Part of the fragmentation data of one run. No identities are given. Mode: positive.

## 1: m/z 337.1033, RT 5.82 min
337.1065,10000
312.9298,1561
308.0552,1115
297.8896,1152
294.9152,3271
291.8768,1227
288.8877,1190
259.0831,1041
187.1651,1190
186.9225,1041

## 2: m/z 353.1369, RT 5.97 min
353.1333,4680
351.1455,1226
349.0546,919
322.1051,1337
321.1107,10000
291.9028,919
178.0774,1254
163.0400,1755
147.8599,1031
90.9747,1142

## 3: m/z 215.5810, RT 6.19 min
204.0736,6284
195.0688,10000
195.0457,1025
194.0584,1410
170.0415,5771
161.0358,5161
146.0208,1186
137.0204,2212
129.9838,1154
81.0718,1794

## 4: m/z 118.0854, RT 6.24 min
118.0851,10000
76.9247,538

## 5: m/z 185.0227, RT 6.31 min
173.1033,4307
171.0786,4153
170.0429,10000
161.0839,3999
160.9752,3999
155.0846,6768
153.9530,4460
142.9823,4614
119.9713,4307
117.9800,3999

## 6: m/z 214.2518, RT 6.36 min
214.2490,10000
193.0018,947
190.0765,1544
184.0518,1123
177.1665,983
162.0060,1754
161.0340,1614
143.9936,1649
125.9825,807
84.9573,1158

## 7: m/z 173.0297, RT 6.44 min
161.0594,1691
150.0137,10000
149.9421,1971
148.0177,1783
147.0489,1361
141.0687,1127
132.0037,4272
131.0136,1409
130.9594,2583
125.9868,939

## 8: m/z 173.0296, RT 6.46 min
170.0447,755
166.9524,1069
150.0148,10000
149.9405,660
143.0896,1257
132.8920,503
132.0009,1321
122.0162,629
120.9839,598

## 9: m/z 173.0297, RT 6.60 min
170.2048,935
150.0142,10000
149.9334,1105
148.0187,453
145.0103,1218
134.9456,538
133.0367,850
132.0045,595
122.0197,1020
104.0108,567

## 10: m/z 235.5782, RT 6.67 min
233.0747,1333
224.0669,4575
215.0669,10000
209.0274,1000
201.0172,1940
190.0405,3940
181.0364,3000
177.0448,1091
157.0145,939
81.0698,1666

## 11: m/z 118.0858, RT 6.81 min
118.0860,10000
87.9432,793

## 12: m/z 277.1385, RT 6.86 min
277.1382,10000
259.9550,262
243.8841,292
234.9494,359
221.1192,286
167.0188,627
156.0363,2203
149.0125,597
118.0293,244
99.0433,310

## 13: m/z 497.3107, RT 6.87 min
423.2532,4754
391.3563,9145
335.8619,4268
335.2540,6586
299.0593,4145
121.0863,4754
95.0833,5609
91.0347,5000
85.0274,10000
81.0692,6950

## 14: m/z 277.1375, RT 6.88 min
277.1371,10000
267.9280,569
252.9555,490
234.9515,1323
211.9853,662
191.0205,463
167.0262,754
156.0361,2024
149.0083,926
147.0324,542

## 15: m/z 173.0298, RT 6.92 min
173.0332,1239
170.2160,897
170.1224,513
170.0421,1196
150.0122,10000
138.9428,940
132.0000,812

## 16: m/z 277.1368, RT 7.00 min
277.1368,10000
268.1320,1250
252.9561,2107
249.9384,1428
234.9492,1465
229.9940,2749
185.0761,1322
176.8882,1250
167.0224,1465
156.9474,1179

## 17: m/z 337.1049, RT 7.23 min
337.1035,10000
310.1103,4438
300.8673,1211
297.1401,1345
292.9112,1256
291.9230,1300
290.8957,1211
270.0742,1570
267.9938,1166
257.0595,1345

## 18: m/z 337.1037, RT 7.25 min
337.1033,10000
331.2258,453
315.0965,466
309.8896,401
308.9074,388
304.9175,375
296.9103,349
284.0939,427
202.9236,375
133.0427,349

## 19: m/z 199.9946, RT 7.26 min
199.9949,10000
197.9680,1205
197.0602,1285
194.9888,1566
186.0433,1326
185.9905,1245
176.0131,1326
175.9860,1326
158.9582,2450
131.9749,1285

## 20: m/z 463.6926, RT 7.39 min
463.6920,10000
459.2140,1620
426.6909,1578
394.0753,1660
336.2657,3684
335.2567,4292
272.1320,1700
131.0468,1903
130.0503,4211
84.0419,2671

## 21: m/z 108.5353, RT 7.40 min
97.0269,3562
96.0113,10000
86.9980,3699

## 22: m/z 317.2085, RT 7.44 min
317.2126,10000
314.9216,637
310.2626,701
307.0451,849
300.2501,637
296.0762,616
276.9443,701
269.9287,637
244.1565,679
149.0594,807

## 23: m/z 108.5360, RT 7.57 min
106.0332,4595
96.9854,6758
87.0050,7295
77.9964,10000

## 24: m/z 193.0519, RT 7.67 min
193.0522,10000
179.0472,1970
170.0368,1935
167.0673,839
151.0400,730
143.0229,1313
135.0429,839
133.0445,1022
117.0724,657
95.0492,839

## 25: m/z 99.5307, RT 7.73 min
97.0265,5096
96.0131,7056
90.9462,10000

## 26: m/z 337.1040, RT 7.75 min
325.2097,6140
313.1625,5614
312.1112,6842
277.0142,6140
238.0458,4737
141.0266,4737
137.0507,4561
136.9325,5789
134.9935,4561
98.9830,10000

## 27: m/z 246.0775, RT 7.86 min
234.0518,4683
226.9951,3798
223.0594,2658
221.9249,3798
214.2525,4429
204.0349,9745
189.0567,10000
188.0744,2658
173.9319,2531
147.0434,3165

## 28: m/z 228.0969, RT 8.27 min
218.9979,5391
213.0547,3315
201.0535,4766
196.0778,3162
187.0690,10000
187.0365,3574
175.0370,6841
160.0360,8135
128.0147,5132
81.0690,5391

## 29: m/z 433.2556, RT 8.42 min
433.2521,10000
431.3307,1131
430.3193,933
424.7544,714
411.1462,655
386.8336,714
379.3566,615
368.8778,972
338.8726,615
199.8540,615

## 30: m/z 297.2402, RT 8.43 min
297.2373,10000
272.9255,1306
260.9336,1351
250.9312,2028
248.9392,1847
213.8939,1261
198.9303,1666
186.9673,1306
163.0395,1306
149.9079,1757

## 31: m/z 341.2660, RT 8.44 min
341.2648,10000
329.8857,547
309.1137,744
308.9219,722
281.0772,1028
269.9167,569
265.1488,678
248.9457,744
228.0322,635
145.0659,700

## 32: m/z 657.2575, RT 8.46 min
657.2572,10000
599.2396,1641
598.2351,3843
597.2344,9546
571.2483,1517
569.2413,2228
497.1898,808
496.1682,1016
481.1448,1053
467.1755,1273

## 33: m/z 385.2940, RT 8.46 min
385.2971,10000
380.0755,2020
361.3049,1576
361.2249,1478
339.0032,1921
328.9736,1675
325.8905,1576
298.8551,1626
282.8528,2413
269.9139,1576

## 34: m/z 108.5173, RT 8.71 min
98.0133,10000
95.9993,8823
95.0576,9414
87.0042,9116
78.0607,8237
77.9963,8823

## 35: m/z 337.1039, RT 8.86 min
337.1034,10000
320.8814,1203
313.3474,789
308.9055,1766
295.0726,1241
278.9020,827
278.8823,1015
268.9153,1128
239.9359,827
125.0173,1053

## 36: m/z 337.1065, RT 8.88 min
337.1058,10000
315.0980,1143
312.1336,1428
308.9094,1021
306.9125,2285
304.9066,1510
290.9038,2245
287.8975,1714
256.9369,1306
140.0792,1061

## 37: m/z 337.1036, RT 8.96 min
337.1046,10000
335.1510,1617
326.9154,919
320.8901,845
305.1884,1030
297.7578,919
275.2155,1213
154.9977,1030
134.9144,919
125.1312,1030

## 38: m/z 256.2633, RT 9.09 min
256.2660,10000
243.0598,1306
234.9575,1632
234.9335,1632
230.9270,1470
229.0463,2327
222.9524,1224
214.9271,1510
205.0405,1266
189.0648,1510

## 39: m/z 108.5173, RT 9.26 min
104.0312,4917
99.1114,2622
96.0089,5244
95.0117,4426
87.9931,1803
87.0050,10000

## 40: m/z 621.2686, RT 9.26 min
621.2703,10000
593.3084,609
548.2415,674
547.2267,987
524.8313,1168
521.2639,609
505.2256,674
474.2086,625
446.2264,970
315.8417,609

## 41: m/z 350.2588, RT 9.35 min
350.2588,10000
330.9045,974
329.1941,947
325.9848,1079
313.2590,1000
286.0860,921
194.1281,947
168.9819,895
167.0164,789
159.0282,869

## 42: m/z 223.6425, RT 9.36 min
222.1103,1666
212.1330,10000
203.1267,3057
199.9972,1573
199.1266,1528
194.1221,1482
190.0669,1573
184.8788,1528
167.0264,3103
109.1028,1343

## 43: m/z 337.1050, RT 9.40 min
337.1012,10000
326.9174,1177
321.3625,1323
320.8844,1765
302.9231,1226
289.8823,1617
280.8974,1666
280.1031,1127
248.9819,1274
222.8955,1127

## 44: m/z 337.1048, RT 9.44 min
337.1036,10000
335.1886,808
333.8815,1077
308.9060,741
306.8538,775
301.0338,741
294.9076,1111
283.1492,909
200.0385,741
101.0700,741

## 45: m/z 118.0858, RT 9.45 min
118.0856,10000
94.9399,513

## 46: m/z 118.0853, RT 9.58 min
118.0862,10000
103.9929,880

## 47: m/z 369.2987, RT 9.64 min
369.3001,10000
359.8651,1165
340.0138,1100
323.7839,1068
302.8789,1068
294.3626,1133
272.1250,1100
250.1154,1100
247.0211,1036
172.9415,1003

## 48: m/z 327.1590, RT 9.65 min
327.1621,10000
325.2780,3188
306.1608,3914
297.1155,2211
271.0924,4927
265.9158,1340
263.9053,1377
255.0684,2065
217.0372,1377
149.9422,1775

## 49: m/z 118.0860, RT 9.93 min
118.0849,10000
84.0104,1003

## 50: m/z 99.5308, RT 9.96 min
98.0075,4480
97.0268,4285
97.0111,10000
96.0105,1753
89.0020,1753
88.0258,3442
88.0032,1948

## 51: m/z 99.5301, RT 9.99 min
98.0080,3604
97.0267,3604
97.0085,10000
96.0079,3604
92.9473,2094
88.0023,3140
74.9364,2209

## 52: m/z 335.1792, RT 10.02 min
335.1801,10000
324.1931,1718
261.0611,1718
242.9312,1414
242.2142,1313
241.2157,2576
203.0217,2172
167.0037,1515
161.0285,1515
79.0581,1515

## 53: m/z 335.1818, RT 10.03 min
335.1794,10000
317.1556,1613
279.0745,3589
275.8531,1250
272.0610,1331
261.0666,3589
243.2159,1210
241.2144,1532
221.0312,2500
123.1199,1371

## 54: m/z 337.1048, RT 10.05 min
337.1033,9692
335.2198,1965
335.1801,6636
332.2144,1747
331.2166,10000
313.2091,2839
312.7540,1791
303.2408,1442
241.2112,1442
111.1182,1442

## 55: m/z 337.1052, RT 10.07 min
337.1025,10000
335.2713,1033
335.2236,4514
335.1795,2861
332.2155,2095
331.2136,5459
314.7195,1210
306.1685,1091
295.2009,2419
294.2252,1593

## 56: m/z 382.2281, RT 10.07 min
359.2188,1473
349.2228,1830
333.2576,1295
332.2159,1697
331.2148,10000
314.7833,1608
314.2100,1517
313.2030,4106
226.1073,1339
177.0623,1250

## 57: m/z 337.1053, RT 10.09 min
337.1034,10000
335.2220,5654
332.2216,1621
331.8896,1028
331.2158,3398
314.9283,988
313.2309,1067
261.0638,1305
236.9506,988
125.0953,1028

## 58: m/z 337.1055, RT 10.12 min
337.1008,10000
335.2971,1070
325.1229,1152
314.2230,988
307.1637,1357
304.8215,864
279.2575,905
262.9102,905
136.0896,1687
85.9642,782

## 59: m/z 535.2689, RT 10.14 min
535.2706,10000
507.2776,527
505.2267,461
447.2145,1102
435.3113,358
435.2548,1290
433.2025,697
405.2116,490
380.8426,396
191.7715,424

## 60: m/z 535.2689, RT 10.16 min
535.2695,10000
507.2855,460
507.2693,419
448.2203,599
447.2183,1447
436.2600,300
434.2467,424
433.2056,377
419.2194,775
406.2103,284

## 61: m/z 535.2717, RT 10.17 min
535.2680,10000
507.2713,825
464.2874,331
447.2214,1012
435.2530,856
434.2130,306
433.2041,781
420.2143,294
419.2194,300
405.2024,344

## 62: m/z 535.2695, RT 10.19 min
535.2736,10000
506.2160,370
462.0922,448
448.2187,555
447.2238,1013
436.2607,487
435.2501,477
419.2218,389
371.0951,399
359.8703,526

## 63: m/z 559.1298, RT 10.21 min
559.1307,10000
556.8353,1107
501.8253,964
356.8472,1071
340.3198,1179
340.1125,1179
311.2181,1179
227.0462,1393
176.0291,1000
99.9878,1107

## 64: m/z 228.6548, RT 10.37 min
226.1515,3333
214.0605,5036
201.0918,2341
175.0390,10000
167.0193,3192
157.8893,2198
153.0047,2128
149.0086,2198
142.9678,1985
131.0029,2482

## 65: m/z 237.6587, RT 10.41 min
236.1448,919
226.1514,9634
217.1394,10000
208.1411,4192
167.0223,1948
149.0154,2832
142.9900,919
131.0511,1030
130.9982,2463
113.0636,883

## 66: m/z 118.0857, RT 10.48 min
118.0858,10000
104.9380,425

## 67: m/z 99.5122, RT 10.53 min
97.0096,10000
96.0067,4775
88.0243,3879

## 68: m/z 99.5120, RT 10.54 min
97.0087,10000
88.0008,915
76.9316,1177
74.9174,1177

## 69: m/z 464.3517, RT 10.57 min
464.3565,1877
439.8456,1365
396.2886,10000
393.0026,1126
386.0687,1160
368.2572,1194
259.2178,2083
220.1348,1160
138.0912,2798
121.0646,9521

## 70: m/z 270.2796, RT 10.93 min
270.2836,10000
233.8994,820
222.9035,1049
199.0342,590
186.8794,590
176.0478,557
148.0842,525
133.9734,1082
85.1002,1509
83.0870,1147

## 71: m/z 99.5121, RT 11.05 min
97.0096,10000
94.9432,952
88.0229,2161
88.0024,1392

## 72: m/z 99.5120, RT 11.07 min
97.0073,10000
92.9478,1395
89.0024,1279
88.0022,3604
74.9370,930

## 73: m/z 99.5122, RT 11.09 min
97.0305,1508
97.0079,10000
92.9479,1984
89.0038,3333
88.0232,1904
88.0067,4443

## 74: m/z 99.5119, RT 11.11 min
97.0298,1353
97.0103,10000
88.0045,3472

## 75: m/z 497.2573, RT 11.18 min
380.2314,2305
363.0558,1936
337.1488,3179
335.2586,2443
335.1519,10000
332.1516,4700
278.9012,2028
203.0200,2489
121.1005,3411
81.0718,1981

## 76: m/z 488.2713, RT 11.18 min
488.2738,10000
485.3472,388
358.1828,600
351.1619,378
349.1578,471
336.1981,581
335.2513,415
335.1873,2389
335.0522,351
317.1801,2352

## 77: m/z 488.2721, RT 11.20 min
488.2773,10000
349.1622,1361
336.1854,986
335.2677,709
335.1847,2876
318.1727,861
317.1786,3459
293.0490,750
219.0507,611
219.0220,1403

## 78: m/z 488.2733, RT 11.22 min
488.2753,10000
432.9263,1246
350.1544,1077
349.1584,1852
335.2600,1111
335.1854,5083
317.1706,1179
261.0191,1077
170.9879,1111
85.0325,1482

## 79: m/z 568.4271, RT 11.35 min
568.4266,10000
476.3615,1121
209.1315,986
173.1303,1157
171.1193,840
145.1004,2156
143.0842,1060
133.0994,1182
121.0994,1328
119.0830,1035

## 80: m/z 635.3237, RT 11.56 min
635.3227,10000
607.2972,558
563.3005,1102
562.2905,642
561.2876,1624
533.2557,517
461.2336,789
459.2195,517
447.2167,544
419.2228,419

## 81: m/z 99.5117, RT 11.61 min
99.5127,10000
98.0058,2051
97.5107,1171
97.0093,2593
88.1592,1046
88.0024,962

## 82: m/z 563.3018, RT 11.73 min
563.3007,10000
560.3767,2296
506.2047,1436
447.2247,3062
432.2296,1292
418.9853,1292
405.2155,2632
260.9577,1436
252.9750,1292
170.9567,1339

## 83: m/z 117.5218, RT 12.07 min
94.9412,10000
76.9320,8091
75.9450,8571

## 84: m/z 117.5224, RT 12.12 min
96.9498,3555
76.9318,10000

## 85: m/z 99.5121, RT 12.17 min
99.5139,2269
98.0072,2269
97.0106,10000
82.3754,1848

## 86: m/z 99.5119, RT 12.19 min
99.5139,8560
97.3392,1731
97.0457,1250
97.0097,10000
96.9827,1346

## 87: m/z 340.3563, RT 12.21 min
340.3561,10000
338.3404,1223
321.3141,493
316.8858,420
311.8336,584
298.3096,420
133.0979,493
111.0799,383
109.0977,456
80.9465,475

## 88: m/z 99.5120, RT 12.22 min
99.5132,4126
98.0087,4126
97.0080,10000
78.9992,4602

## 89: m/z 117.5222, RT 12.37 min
92.9436,10000

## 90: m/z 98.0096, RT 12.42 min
88.0051,10000

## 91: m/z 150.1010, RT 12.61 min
150.0992,10000
133.9292,870
127.0081,1643
124.0913,1063
122.9624,773
118.9681,1449
115.9675,966
82.9426,1014
80.9498,1063

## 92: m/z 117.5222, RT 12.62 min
116.0204,10000
96.0106,7144
94.9458,6858
77.9409,6858

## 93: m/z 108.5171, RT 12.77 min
108.5163,10000
99.5141,3579
98.9489,1790
98.5132,2737

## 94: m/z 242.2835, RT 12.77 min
242.2873,10000
227.0754,1075
226.1008,1155
202.0976,1475
189.0592,996
141.9711,996
131.0529,1036
125.1297,916
115.9626,1075
107.9660,956

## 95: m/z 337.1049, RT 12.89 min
337.1077,10000
335.2602,648
295.0863,679
270.1714,710
242.8244,648
177.1603,1142
166.9732,957
107.9678,1235
90.9757,1235
80.9467,648

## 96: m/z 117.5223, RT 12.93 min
91.0257,6958
76.9349,10000

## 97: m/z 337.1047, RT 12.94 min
337.1074,10000
335.1450,782
319.1863,1055
317.1287,510
294.3096,714

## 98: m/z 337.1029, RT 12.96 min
337.0996,10000
335.1156,1837
323.9218,1196
290.8548,1581
288.8817,1068
280.1629,1282
277.1848,1196
268.0420,1410
167.0703,2094
107.9708,1154

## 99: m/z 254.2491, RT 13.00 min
254.2493,10000
225.1115,792
212.2343,1547
186.1086,1019
184.8926,717
163.1444,755
117.9616,792
99.1161,981

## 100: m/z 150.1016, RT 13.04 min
136.0940,8076
134.0714,10000
134.0444,9227
133.0762,7692
123.0852,10000
122.9660,8076
109.0731,7692
107.9692,5768
80.9478,9616

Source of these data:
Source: Citrus sinensis
Mass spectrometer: maXis 4G
Preparation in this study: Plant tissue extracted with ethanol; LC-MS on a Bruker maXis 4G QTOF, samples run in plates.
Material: Leaf
Health: Survivor
Hlb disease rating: 1.5
Strain: Hamlin
Genotype: rootstock: Swingle
Project: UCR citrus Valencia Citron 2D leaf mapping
